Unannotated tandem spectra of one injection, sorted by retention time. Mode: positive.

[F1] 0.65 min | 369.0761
strong (>30%): 135.001 207.024
medium (5-30%): 136.073 147.114 160.991 172.979 177.033 179.029 205.029 209.028 212.078 219.017 248.026
weak (<5%): 107.085 114.053 123.119 164.051 171.024 182.075 197.092 210.079 211.044 231.031 234.979 238.985 272.943 299.182 354.229

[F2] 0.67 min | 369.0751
strong (>30%): 135.002 207.023
medium (5-30%): 123.015 136.074 177.030 179.028 210.078 217.996
weak (<5%): 91.054 109.102 111.115 133.010 135.115 144.989 149.137 151.004 157.982 161.019 166.947 173.012 178.133 194.972 202.849 209.083 211.944 258.071 260.127 266.037

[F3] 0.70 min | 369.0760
strong (>30%): 135.002 207.023
medium (5-30%): 177.035 179.030 205.029
weak (<5%): 70.066 119.048 121.065 129.102 136.002 140.065 142.126 146.058 148.038 148.985 151.017 161.123 167.994 173.012 187.018 211.941 219.020 248.027 259.854 261.262 264.056 267.119 302.144

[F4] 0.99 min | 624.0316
strong (>30%): 622.029
medium (5-30%): 540.005
weak (<5%): 393.970 415.971 455.986 475.996 477.988 558.015 624.033

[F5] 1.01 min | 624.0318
strong (>30%): 622.029
medium (5-30%): 540.005
weak (<5%): 393.969 455.987 475.994 477.989 558.015 624.033

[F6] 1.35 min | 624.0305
strong (>30%): 622.029
medium (5-30%): 540.006
weak (<5%): 393.970 475.994 477.988 558.016

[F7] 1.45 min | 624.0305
strong (>30%): 622.029
medium (5-30%): 540.006
weak (<5%): 455.988 475.993 477.989 558.016

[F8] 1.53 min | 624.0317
strong (>30%): 622.029
medium (5-30%): 540.005
weak (<5%): 393.972 475.994 477.989 558.015 624.034

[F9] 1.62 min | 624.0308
strong (>30%): 622.029
medium (5-30%): 540.005
weak (<5%): 331.952 393.967 455.987 477.989 558.016 624.032

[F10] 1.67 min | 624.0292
strong (>30%): 622.029
medium (5-30%): 477.988 540.006
weak (<5%): 393.970 475.993 558.015 624.032

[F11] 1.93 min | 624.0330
strong (>30%): 622.029
medium (5-30%): 540.005
weak (<5%): 393.970 455.985 475.993 477.988 558.015 624.030

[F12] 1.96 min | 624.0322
strong (>30%): 622.029
medium (5-30%): 540.005
weak (<5%): 393.971 413.975 477.987 558.015 624.035

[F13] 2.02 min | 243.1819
strong (>30%): 102.090 123.115
medium (5-30%): 81.068 84.958 86.095 113.962 115.979 118.975 137.069 143.999 157.965 159.965
weak (<5%): 116.969 128.115 130.050 141.962 143.098 154.062 162.007 167.043 169.171 185.046 202.007 220.023 236.926 239.165

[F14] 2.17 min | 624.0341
strong (>30%): 622.029
medium (5-30%): 540.006
weak (<5%): 393.971 455.986 475.993 477.989 558.015 624.030

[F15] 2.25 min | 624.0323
strong (>30%): 622.029
medium (5-30%): 540.005
weak (<5%): 455.986 477.986 558.015

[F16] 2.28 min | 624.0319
strong (>30%): 622.029
medium (5-30%): 540.006
weak (<5%): 393.969 477.989 558.018

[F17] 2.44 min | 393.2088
strong (>30%): 393.209
medium (5-30%): 70.064 110.067 137.047 143.990 150.998 156.885 165.057 179.058 208.075 213.018 221.021 251.048 252.883 262.074 264.268 279.096 283.116 295.199 303.124 311.159 319.198 345.197 384.810
weak (<5%): 159.018 215.054 335.162

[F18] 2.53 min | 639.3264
strong (>30%): 496.761 497.261 639.327
medium (5-30%): 183.151 258.145 286.138 353.217 371.194 381.211 411.729 438.238 440.735 553.296 555.289 612.311
weak (<5%): 70.067 86.096 145.059 171.075 269.124 360.253 392.865 419.128 428.215 473.525 529.685 550.183 556.309

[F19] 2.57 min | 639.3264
strong (>30%): 496.762 639.328
medium (5-30%): 86.095 171.073 176.960 211.141 235.146 249.179 286.132 314.173 327.207 341.103 354.068 408.156 412.183 432.220 440.157 447.239 462.685 504.178 535.181 540.006 542.650 557.291 584.153 585.184 602.020 636.297

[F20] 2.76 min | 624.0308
strong (>30%): 622.029
medium (5-30%): 477.987 540.006
weak (<5%): 393.971 455.986 475.991 558.017 624.033

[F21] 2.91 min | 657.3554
strong (>30%): 300.155
medium (5-30%): 70.062 102.089 136.064 203.101 211.145 217.132 226.122 245.130 275.928 282.113 294.912 312.205 340.197 344.197 352.068 354.857 366.938 378.150 397.232 427.123 446.107 456.268 477.036 508.287 539.307 596.682 657.361

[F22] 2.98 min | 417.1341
strong (>30%): 207.056 211.086 212.092
medium (5-30%): 98.059 124.076 194.046 197.071 206.047 208.058 210.077 213.096 417.135
weak (<5%): 209.050 223.086

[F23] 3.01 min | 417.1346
strong (>30%): 207.055 211.086 212.093
medium (5-30%): 98.059 124.075 197.071 206.048 210.078 213.097 417.134
weak (<5%): 123.011 178.051 194.048 224.093

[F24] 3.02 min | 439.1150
strong (>30%): 211.143 229.154 324.227 439.116
medium (5-30%): 70.063 124.077 144.993 183.149 308.176 319.193 321.204 326.209 354.385 437.238
weak (<5%): 185.149 213.158 220.025 329.179 343.135 359.173 379.170 380.244 381.252 384.276 403.169 409.247 430.226 436.266

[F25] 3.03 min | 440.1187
strong (>30%): 211.142 229.155 324.226 440.117
medium (5-30%): 103.039 124.074 144.996 183.149 212.150 213.159 230.159 231.745 234.078 280.133 319.195 319.871 321.208 325.233 326.210 327.199 337.210 339.223 343.246 369.721 378.227 382.252 403.232 437.244

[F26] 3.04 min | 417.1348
strong (>30%): 207.055 211.087
medium (5-30%): 98.059 417.134
weak (<5%): 123.011 139.013 164.035 178.053 194.049 197.067 209.052 223.086 228.048 278.849 294.121 295.189 323.225 328.210 389.106 408.134

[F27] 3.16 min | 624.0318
strong (>30%): 622.028
medium (5-30%): 540.005
weak (<5%): 393.968 475.992 477.988 558.016 624.033

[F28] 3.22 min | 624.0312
strong (>30%): 622.029
medium (5-30%): 477.989 540.005
weak (<5%): 331.951 393.969 455.985 558.015 624.034

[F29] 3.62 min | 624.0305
strong (>30%): 622.029
medium (5-30%): 540.007
weak (<5%): 393.967 475.992 477.988 558.015 624.032

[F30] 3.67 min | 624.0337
strong (>30%): 622.029
medium (5-30%): 477.987 540.006
weak (<5%): 393.969 475.993 558.016 624.031

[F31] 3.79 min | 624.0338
strong (>30%): 622.030
medium (5-30%): 540.005
weak (<5%): 475.994 477.991 558.017 624.031

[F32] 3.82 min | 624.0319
strong (>30%): 622.029
medium (5-30%): 540.005
weak (<5%): 475.992 477.989 558.017 624.036

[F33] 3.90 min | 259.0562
strong (>30%): 143.996
medium (5-30%): 84.961 101.950 114.983 135.117 139.072 146.999 147.955 160.986 164.037 179.099 187.163 197.015 199.999 203.037 221.077 224.883 240.142 242.211 256.261

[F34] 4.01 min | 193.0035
strong (>30%): 169.075
medium (5-30%): 107.046 129.046 135.043 179.060
weak (<5%): 77.037 116.051 140.054 153.044

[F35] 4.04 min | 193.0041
strong (>30%): 168.067 169.076 179.059
medium (5-30%): 152.048
weak (<5%): 77.036 102.032 115.053 125.037 129.044 142.063 153.043 167.060 170.079

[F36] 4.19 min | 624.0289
strong (>30%): 622.029
medium (5-30%): 540.004
weak (<5%): 393.971 455.986 477.989 558.015 624.035

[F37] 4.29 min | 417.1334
strong (>30%): 98.059 211.086
medium (5-30%): 133.102 166.862 180.063 194.039 206.047 207.052 208.060 223.087 237.028 250.094 267.165 279.098 283.151 296.198 298.994 319.192 341.036 375.114 417.136
weak (<5%): 153.044 196.060 209.107 210.070 215.146 230.073 238.108

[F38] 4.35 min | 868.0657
strong (>30%): 247.047 644.011
medium (5-30%): 248.052 261.130 525.044 562.002 645.011
weak (<5%): 311.169 346.040 408.882 473.052 508.571 529.062 581.154 635.927 652.157 668.080 673.091 704.956 751.047 752.991 756.200 776.418 865.055

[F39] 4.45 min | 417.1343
strong (>30%): 98.059 207.056 211.087
medium (5-30%): 100.970 107.965 124.076 144.003 169.075 179.142 182.083 184.094 194.048 196.090 209.050 223.095 224.140 271.127 276.205 295.191 314.893 321.213 336.175 338.890 353.236 403.130 407.304 417.135
weak (<5%): 164.037

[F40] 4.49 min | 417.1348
strong (>30%): 98.059 207.056 211.086
medium (5-30%): 124.075 194.048 196.064 206.048 209.106 210.080 223.084 295.125 319.190 417.137
weak (<5%): 89.063 123.009 147.120 159.113 164.013 178.050 198.077 219.020 234.912 253.048 274.184 299.122 314.211 337.180 350.204

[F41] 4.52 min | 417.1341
strong (>30%): 207.055 211.085
medium (5-30%): 98.059 197.070 223.084 417.132
weak (<5%): 141.008 183.088 210.078 235.086 294.126 319.192 339.197 369.197 403.121

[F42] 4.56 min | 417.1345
strong (>30%): 211.086
medium (5-30%): 98.058 124.074 197.069 206.046 207.055 212.092 223.086 417.136
weak (<5%): 182.083 194.047 196.061 208.059 209.107 210.077 237.101 250.094 295.131 373.108 403.120

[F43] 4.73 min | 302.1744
strong (>30%): 159.068 172.075 186.090 202.086 302.176
medium (5-30%): 79.052 91.057 109.097 121.111 129.067 132.042 142.061 145.053 146.058 155.091 162.059 174.050 176.074 184.076 188.070 192.973 197.047 203.087 207.102 226.115 257.207 259.149 285.170

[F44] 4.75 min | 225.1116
strong (>30%): 179.060
medium (5-30%): 61.043 84.959 97.967 106.006 123.044 128.055 141.959 145.928 153.041 191.000 207.054

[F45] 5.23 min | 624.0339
strong (>30%): 622.029
medium (5-30%): 477.989 540.006
weak (<5%): 475.997 558.016

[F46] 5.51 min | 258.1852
strong (>30%): 159.068 172.074 184.075 258.184
medium (5-30%): 84.958 145.052 156.087 186.087 198.093 210.085
weak (<5%): 95.084 101.949 112.990 116.046 131.075 137.886 175.066

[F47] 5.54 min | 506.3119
strong (>30%): 506.316
medium (5-30%): 182.084 197.071 210.077 236.093 250.108 295.226 449.247 491.297
weak (<5%): 86.097 153.127 163.145 198.149 253.126 254.133 260.157 277.215 293.211 308.180 319.187 331.002 351.077 361.261 393.214 423.111 439.308 451.249 478.157

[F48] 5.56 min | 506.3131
strong (>30%): 506.314
medium (5-30%): 210.078 212.095 213.100 236.093 250.112 251.110 277.212 295.225 449.243 491.288 504.304
weak (<5%): 107.085 121.990 137.093 164.025 175.141 233.157 254.041 294.170 313.275 323.222 346.953 363.188 385.245 434.223 450.247 481.205

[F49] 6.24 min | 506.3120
strong (>30%): 210.075 506.312
medium (5-30%): 81.066 97.993 108.088 152.023 164.096 184.077 226.124 236.097 237.101 245.110 250.108 261.985 266.168 273.020 280.156 293.132 332.858 336.882 355.049 368.931 388.055 394.185 421.190 450.238 491.292 503.288

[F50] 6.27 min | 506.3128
strong (>30%): 210.077 506.312
medium (5-30%): 172.885 193.158 212.093 228.814 236.092 250.112 295.221 312.976 322.137 325.910 335.021 345.168 357.150 362.264 375.034 393.227 420.230 449.248 491.282 504.291
weak (<5%): 156.044 181.099 183.087 196.867 262.973 349.866

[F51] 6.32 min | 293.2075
strong (>30%): 184.075 185.082
medium (5-30%): 159.067 168.080 186.087
weak (<5%): 172.074

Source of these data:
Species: Pseudomonas aeruginosa
Mass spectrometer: impact
Time: 72 h
Medium: SCFM1 with 0.5% porcine gastric mucin
Strain: PAO1
Dataset: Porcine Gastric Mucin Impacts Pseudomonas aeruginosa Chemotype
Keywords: mucin, porcine gastric mucin, artificial sputum medium, ASM
MassIVE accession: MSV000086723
